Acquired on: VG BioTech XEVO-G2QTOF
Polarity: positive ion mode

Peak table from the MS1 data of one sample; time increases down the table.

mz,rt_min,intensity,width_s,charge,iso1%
231.976,12.80,5.0e2,1,-,-
89.006,12.80,4.2e2,1,-,-
98.961,12.80,4.1e2,1,-,-
110.520,12.80,3.8e2,3,-,-
153.032,12.80,3.7e2,1,-,-
92.004,12.80,3.3e2,2,-,-
100.957,12.80,3.1e2,1,-,-
100.510,12.80,3.1e2,2,-,-
109.522,12.80,6.8e2,2,-,-
190.978,12.80,5.8e2,2,-,-
203.971,12.80,5.3e2,2,-,-
158.001,12.80,5.2e2,1,-,-
138.977,12.80,4.3e2,2,-,-
224.995,12.80,4.1e2,1,-,-
295.882,12.80,4.0e2,1,-,-
113.518,12.80,4.0e2,2,-,-
182.018,12.80,3.6e2,1,-,-
330.890,12.80,2.8e2,1,-,-
92.503,12.80,7.3e2,1,-,-
125.985,12.80,7.2e2,2,-,-
117.959,12.80,6.2e2,1,-,-
256.919,12.80,5.9e2,1,-,-
147.073,12.80,3.0e2,1,-,-
102.034,12.80,6.2e2,3,-,-
289.977,12.80,3.0e2,2,-,-
99.969,12.80,5.8e2,2,-,-
284.916,12.81,3.6e2,2,-,-
176.952,12.81,5.8e2,2,-,-
183.989,12.81,3.2e2,2,-,-
81.520,12.81,3.7e2,2,-,-
165.982,12.82,3.1e2,1,-,-
224.983,12.82,2.8e2,1,-,-
179.999,12.83,4.1e2,2,-,-
302.896,12.83,2.9e2,2,-,-
141.953,12.83,3.0e2,1,-,-
302.902,12.83,4.4e2,1,-,-
160.983,12.83,3.8e2,2,-,-
185.986,12.83,4.2e2,2,-,-
174.954,12.83,3.4e2,3,-,-
91.005,12.84,2.8e2,1,-,-
125.966,12.84,3.2e2,1,-,-
171.993,12.85,3.2e2,0,-,-
169.980,12.86,4.8e2,1,-,-
166.988,12.86,2.8e2,1,-,-
158.001,12.87,4.1e2,2,-,-
224.989,12.87,3.3e2,3,-,-
183.966,12.87,2.8e2,1,-,-
158.003,12.87,4.3e2,1,-,-
137.964,12.87,4.2e2,2,-,-
130.966,12.87,4.7e2,4,-,-
108.962,12.87,3.0e2,3,-,-
242.988,12.87,3.7e2,1,-,-
140.952,12.87,3.6e2,1,-,-
181.983,12.87,3.3e2,1,-,-
125.963,12.87,3.2e2,3,-,-
256.912,12.88,2.9e2,1,-,-
113.962,12.88,4.1e2,2,-,-
183.962,12.88,2.8e2,1,-,-
224.994,12.88,3.3e2,1,-,-
110.520,12.88,4.0e2,2,-,-
242.981,12.88,3.2e2,3,-,-
179.994,12.88,3.5e2,1,-,-
137.960,12.89,2.9e2,1,-,-
176.952,12.89,4.9e2,2,-,-
258.909,12.90,4.8e2,1,-,-
253.907,12.91,3.1e2,1,-,-
356.844,12.91,2.8e2,2,-,-
249.913,12.91,4.6e2,2,-,-
284.911,12.92,5.1e2,2,-,-
255.916,12.92,2.8e2,1,-,-
253.912,12.92,3.3e2,1,-,-
146.980,12.92,2.8e2,0,-,-
341.810,12.92,5.1e2,1,-,-
258.884,12.92,5.0e2,1,-,-
354.843,12.92,4.2e2,1,-,-
160.980,12.92,3.8e2,1,-,-
341.800,12.93,3.4e2,1,-,-
168.003,12.93,3.7e2,1,-,-
169.973,12.93,6.1e2,1,-,-
284.913,12.93,5.4e2,1,-,-
144.982,12.93,4.8e2,6,-,-
213.890,12.93,3.7e2,2,-,-
256.915,12.94,6.7e2,1,-,-
258.888,12.94,3.9e2,1,-,-
178.993,12.94,3.6e2,1,1,22
137.988,12.94,2.9e2,1,-,-
167.993,12.95,4.4e2,1,-,-
171.995,12.95,3.7e2,2,-,-
254.921,12.95,5.9e2,1,-,-
199.987,12.95,3.4e2,2,-,-
213.887,12.95,2.8e2,2,-,-
111.983,12.95,2.8e2,1,-,-
141.984,12.95,2.8e2,2,-,-
242.982,12.95,3.2e2,1,-,-
91.504,12.95,3.1e2,1,-,-
158.004,12.96,4.0e2,1,-,-
186.978,12.96,4.6e2,1,-,-
149.986,12.96,4.6e2,1,-,-
111.520,12.97,3.8e2,4,-,-
183.985,12.97,3.5e2,2,-,-
213.893,12.97,2.9e2,3,-,-
202.946,12.97,2.8e2,3,-,-
242.888,12.97,3.4e2,3,-,-
90.502,12.97,2.9e2,3,-,-
182.962,12.97,6.5e2,5,-,-
156.990,12.97,2.9e2,4,-,-
165.984,12.98,5.8e2,3,-,-
223.983,12.98,3.5e2,3,-,-
110.521,12.98,7.3e2,4,-,-
98.512,13.00,7.1e2,2,-,-
169.966,13.00,6.2e2,2,-,-
156.964,13.00,3.4e2,2,-,-
96.959,13.00,3.1e2,2,-,-
126.969,13.00,3.8e2,2,-,-
169.962,13.01,4.3e2,3,-,-
143.958,13.01,3.3e2,3,-,-
109.025,13.01,3.0e2,1,-,-
137.986,13.01,2.7e2,2,-,-
147.971,13.01,3.9e2,1,-,-
202.951,13.02,4.0e2,4,-,-
109.021,13.02,3.8e2,1,-,-
159.962,13.02,4.1e2,4,-,-
155.991,13.02,3.1e2,2,-,-
90.007,13.02,3.0e2,1,-,-
139.986,13.03,4.3e2,1,-,-
139.962,13.03,3.0e2,1,-,-
223.988,13.03,3.6e2,3,1,27
282.911,13.03,3.5e2,2,-,-
140.951,13.03,2.9e2,1,-,-
241.883,13.03,6.9e2,3,-,-
172.958,13.03,3.0e2,2,-,-
199.989,13.04,4.8e2,2,-,-
159.965,13.04,4.2e2,1,-,-
149.991,13.04,3.7e2,1,-,-
202.952,13.04,6.2e2,3,-,-
183.986,13.05,3.9e2,2,-,-
111.985,13.05,5.5e2,0,-,-
142.957,13.05,2.8e2,1,-,-
241.880,13.06,5.3e2,1,-,-
258.886,13.06,2.9e2,2,-,-
154.970,13.06,4.1e2,1,-,-
199.990,13.06,7.1e2,1,-,-
139.963,13.06,4.3e2,3,-,-
169.961,13.07,2.8e2,1,-,-
142.965,13.07,2.8e2,1,-,-
159.965,13.08,6.1e2,8,-,-
109.025,13.08,3.5e2,1,-,-
147.973,13.08,3.7e2,1,-,-
90.507,13.08,3.6e2,1,-,-
111.982,13.09,4.4e2,1,-,-
183.988,13.09,3.7e2,1,-,-
186.980,13.09,3.4e2,1,-,-
154.967,13.09,6.1e2,5,-,-
112.955,13.10,3.5e2,1,-,-
158.003,13.10,3.5e2,1,-,-
140.996,13.10,3.5e2,1,-,-
172.953,13.11,2.8e2,0,-,-
154.969,13.11,3.5e2,1,-,-
142.961,13.12,4.7e2,1,-,-
186.983,13.12,3.9e2,2,-,-
169.964,13.12,3.0e2,1,-,-
258.887,13.13,4.7e2,3,-,-
195.994,13.13,4.0e2,3,-,-
183.990,13.13,3.3e2,1,-,-
241.881,13.13,3.2e2,1,-,-
178.992,13.13,3.1e2,1,-,-
182.961,13.13,5.7e2,1,1,19
125.962,13.13,2.8e2,1,-,-
139.988,13.13,3.1e2,3,-,-
126.973,13.13,3.1e2,1,-,-
143.957,13.14,4.1e2,2,-,-
199.988,13.15,6.3e2,3,-,-
182.962,13.15,5.6e2,1,-,-
258.886,13.15,4.1e2,4,-,-
142.960,13.16,5.1e2,2,-,-
241.883,13.16,4.1e2,1,-,-
96.961,13.16,4.9e2,4,-,-
128.970,13.16,3.7e2,3,-,-
182.960,13.17,5.3e2,1,-,-
202.954,13.17,3.0e2,1,-,-
143.959,13.17,5.2e2,8,-,-
126.972,13.17,3.1e2,1,-,-
241.888,13.18,3.2e2,1,-,-
154.965,13.18,4.9e2,1,-,-
89.503,13.20,4.9e2,1,-,-
169.968,13.20,5.0e2,1,-,-
202.953,13.20,3.4e2,2,-,-
182.962,13.21,4.7e2,3,-,-
154.969,13.21,3.9e2,1,-,-
195.994,13.21,3.1e2,3,-,-
202.949,13.21,3.0e2,2,-,-
183.988,13.21,2.9e2,3,-,-
159.964,13.22,6.3e2,3,-,-
112.956,13.22,3.1e2,1,-,-
128.968,13.22,3.0e2,1,-,-
110.520,13.23,2.8e2,1,-,-
156.965,13.23,6.9e2,3,-,-
135.943,13.23,2.8e2,1,-,-
258.885,13.23,3.5e2,2,-,-
142.963,13.24,4.7e2,1,-,-
258.890,13.24,3.3e2,1,-,-
154.969,13.24,4.0e2,1,-,-
202.954,13.25,3.2e2,1,-,-
140.995,13.25,2.7e2,1,-,-
182.963,13.26,5.5e2,1,1,23
154.965,13.26,3.9e2,2,-,-
202.950,13.26,3.2e2,3,-,-
169.983,13.27,4.9e2,1,-,-
145.929,13.27,3.4e2,4,-,-
128.972,13.27,2.8e2,3,-,-
96.961,13.27,5.0e2,7,-,-
187.957,13.27,3.4e2,1,-,-
182.962,13.28,4.1e2,1,-,-
143.957,13.29,5.0e2,2,-,-
154.994,13.29,5.3e2,1,-,-
135.946,13.30,4.6e2,3,-,-
143.962,13.30,3.6e2,1,-,-
145.926,13.30,3.0e2,1,-,-
186.983,13.30,3.0e2,0,-,-
96.957,13.31,3.1e2,1,-,-
145.930,13.31,5.9e2,1,-,-
199.990,13.31,3.6e2,1,-,-
187.963,13.31,3.0e2,1,-,-
97.970,13.32,4.8e2,1,-,-
142.963,13.32,4.7e2,1,-,-
303.882,13.32,2.9e2,1,-,-
114.970,13.33,3.5e2,2,-,-
186.979,13.33,3.2e2,1,-,-
159.965,13.35,7.2e2,10,-,-
258.882,13.35,2.9e2,1,-,-
145.933,13.35,3.1e2,1,-,-
156.965,13.35,4.5e2,3,-,-
199.989,13.36,3.0e2,3,-,-
145.927,13.37,3.8e2,0,-,-
156.963,13.38,3.6e2,0,-,-
159.967,13.39,6.5e2,2,-,-
139.966,13.39,3.1e2,2,-,-
169.971,13.40,2.8e2,1,-,-
169.976,13.40,4.7e2,4,-,-
182.962,13.40,4.5e2,3,-,-
117.935,13.41,5.2e2,3,-,-
156.966,13.41,4.5e2,8,-,-
159.962,13.41,3.6e2,1,-,-
154.965,13.41,2.7e2,2,-,-
107.952,13.42,3.5e2,2,-,-
145.930,13.42,5.6e2,3,-,-
96.961,13.42,4.6e2,3,-,-
159.966,13.43,7.4e2,3,-,-
114.968,13.44,3.0e2,1,-,-
143.960,13.44,4.4e2,1,-,-
258.889,13.44,3.5e2,1,-,-
117.931,13.45,3.3e2,1,-,-
184.985,13.45,6.0e2,1,-,-
145.956,13.45,2.8e2,1,-,-
159.972,13.46,3.6e2,2,-,-
258.883,13.47,2.8e2,2,1,27
154.964,13.47,3.4e2,1,-,-
142.961,13.48,6.1e2,7,-,-
186.978,13.49,2.8e2,1,-,-
139.963,13.49,6.1e2,3,-,-
159.968,13.52,7.3e2,4,-,-
182.959,13.53,2.9e2,3,-,-
146.937,13.54,3.2e2,4,-,-
163.942,13.54,5.7e2,1,-,-
117.932,13.55,4.1e2,1,-,-
143.962,13.55,4.8e2,1,-,-
169.973,13.55,2.9e2,1,-,-
145.927,13.57,3.3e2,1,-,-
258.885,13.57,3.0e2,1,-,-
182.962,13.58,3.5e2,2,-,-
164.949,13.58,3.0e2,1,-,-
143.958,13.60,6.8e2,7,-,-
145.929,13.60,5.0e2,2,-,-
117.933,13.61,6.9e2,3,-,-
159.968,13.61,7.5e2,5,-,-
159.963,13.62,4.8e2,2,-,-
145.931,13.62,4.6e2,1,-,-
139.960,13.63,3.4e2,1,-,-
164.948,13.63,2.8e2,0,-,-
235.867,13.63,2.8e2,1,-,-
258.885,13.64,3.8e2,2,-,-
142.956,13.64,3.2e2,1,-,-
136.952,13.65,4.8e2,1,-,-
154.965,13.66,4.0e2,2,-,-
96.961,13.66,3.2e2,1,-,-
100.931,13.68,2.7e2,1,-,-
164.946,13.68,3.6e2,1,-,-
145.928,13.68,4.5e2,3,-,-
139.963,13.69,5.8e2,3,-,-
107.950,13.69,4.9e2,1,-,-
142.958,13.69,4.2e2,1,-,-
145.954,13.70,3.0e2,2,-,-
143.961,13.70,3.5e2,1,-,-
100.933,13.70,2.9e2,1,-,-
187.963,13.71,2.9e2,1,-,-
117.931,13.71,3.9e2,1,-,-
164.946,13.71,3.5e2,6,-,-
136.950,13.72,3.8e2,1,-,-
117.935,13.73,6.9e2,2,-,-
184.985,13.73,3.6e2,6,-,-
182.960,13.74,3.0e2,1,-,-
97.968,13.74,4.8e2,4,-,-
142.960,13.75,6.1e2,4,-,-
146.940,13.77,3.1e2,1,-,-
145.926,13.77,4.6e2,1,-,-
184.984,13.79,3.2e2,2,-,-
96.961,13.80,2.8e2,1,-,-
164.950,13.81,3.1e2,1,-,-
107.951,13.82,4.3e2,3,-,-
184.989,13.83,2.9e2,1,-,-
97.969,13.85,4.5e2,1,-,-
146.937,13.85,7.5e2,11,-,-
161.968,13.86,2.8e2,1,-,-
184.987,13.88,3.7e2,1,-,-
139.964,13.88,4.9e2,1,-,-
107.948,13.88,2.9e2,2,-,-
164.945,13.88,4.2e2,0,-,-
186.954,13.89,5.3e2,1,-,-
142.965,13.90,3.5e2,0,-,-
164.949,13.90,3.4e2,1,-,-
139.963,13.90,5.4e2,2,-,-
100.931,13.91,3.4e2,2,-,-
143.961,13.91,5.5e2,1,-,-
145.928,13.91,4.7e2,2,-,-
142.961,13.91,4.3e2,2,-,-
128.945,13.93,3.2e2,1,-,-
136.953,13.93,6.1e2,13,1,11
143.956,13.93,4.1e2,1,-,-
145.929,13.94,4.0e2,2,-,-
164.947,13.94,4.2e2,1,-,-
100.932,13.94,3.5e2,1,-,-
142.960,13.95,4.9e2,4,-,-
128.955,13.96,4.1e2,1,-,-
184.984,13.96,3.4e2,3,-,-
145.934,13.96,3.0e2,0,-,-
100.930,13.98,2.9e2,1,-,-
164.947,13.98,3.9e2,1,-,-
164.950,13.99,3.8e2,1,-,-
143.958,13.99,6.3e2,6,-,-
142.957,14.00,3.9e2,1,-,-
100.931,14.00,3.0e2,3,-,-
107.952,14.01,4.6e2,2,-,-
184.986,14.02,3.0e2,1,-,-
107.950,14.06,4.0e2,4,-,-
159.969,14.06,6.5e2,1,-,-
182.987,14.06,5.4e2,1,-,-
164.946,14.08,3.3e2,5,-,-
184.986,14.11,2.8e2,3,-,-
159.968,14.11,5.7e2,3,-,-
142.960,14.11,3.9e2,3,-,-
182.960,14.12,2.9e2,0,-,-
146.937,14.13,5.9e2,4,-,-
117.931,14.13,4.8e2,1,-,-
107.950,14.15,4.8e2,3,-,-
164.948,14.15,2.8e2,1,-,-
143.959,14.15,5.6e2,1,-,-
187.964,14.17,2.8e2,0,-,-
142.960,14.17,3.1e2,3,-,-
97.969,14.18,3.7e2,4,-,-
146.938,14.18,5.2e2,2,-,-
113.965,14.19,7.2e2,1,-,-
159.974,14.20,3.5e2,2,-,-
164.948,14.21,3.5e2,1,-,-
139.963,14.22,3.8e2,1,-,-
159.972,14.22,3.0e2,1,-,-
145.928,14.23,4.1e2,1,-,-
146.939,14.23,4.6e2,4,-,-
159.972,14.25,3.7e2,1,-,-
142.964,14.26,2.8e2,2,-,-
182.962,14.26,3.7e2,1,-,-
136.953,14.28,3.1e2,2,-,-
184.986,14.28,3.3e2,4,-,-
159.967,14.29,6.8e2,4,-,-
96.961,14.29,2.8e2,1,-,-
146.939,14.29,3.0e2,1,-,-
107.948,14.30,3.0e2,1,-,-
145.929,14.31,5.4e2,16,-,-
136.954,14.31,3.3e2,1,-,-
142.964,14.35,3.3e2,1,-,-
159.966,14.36,4.6e2,2,-,-
117.935,14.37,5.9e2,5,-,-
107.951,14.37,4.8e2,6,-,-
136.952,14.37,3.5e2,2,-,-
143.959,14.38,4.2e2,1,-,-
184.985,14.38,3.0e2,3,-,-
145.930,14.40,6.0e2,5,-,-
136.953,14.40,3.2e2,2,-,-
164.947,14.40,2.7e2,2,-,-
142.961,14.42,3.7e2,1,-,-
182.986,14.42,5.2e2,5,-,-
107.951,14.43,5.3e2,3,-,-
146.938,14.45,2.9e2,3,-,-
139.964,14.45,3.5e2,2,-,-
145.930,14.45,5.3e2,3,-,-
139.962,14.47,2.8e2,1,-,-
182.985,14.47,4.8e2,2,-,-
96.962,14.48,2.9e2,3,-,-
107.952,14.48,3.5e2,1,-,-
182.989,14.48,3.3e2,1,-,-
182.983,14.49,4.5e2,1,-,-
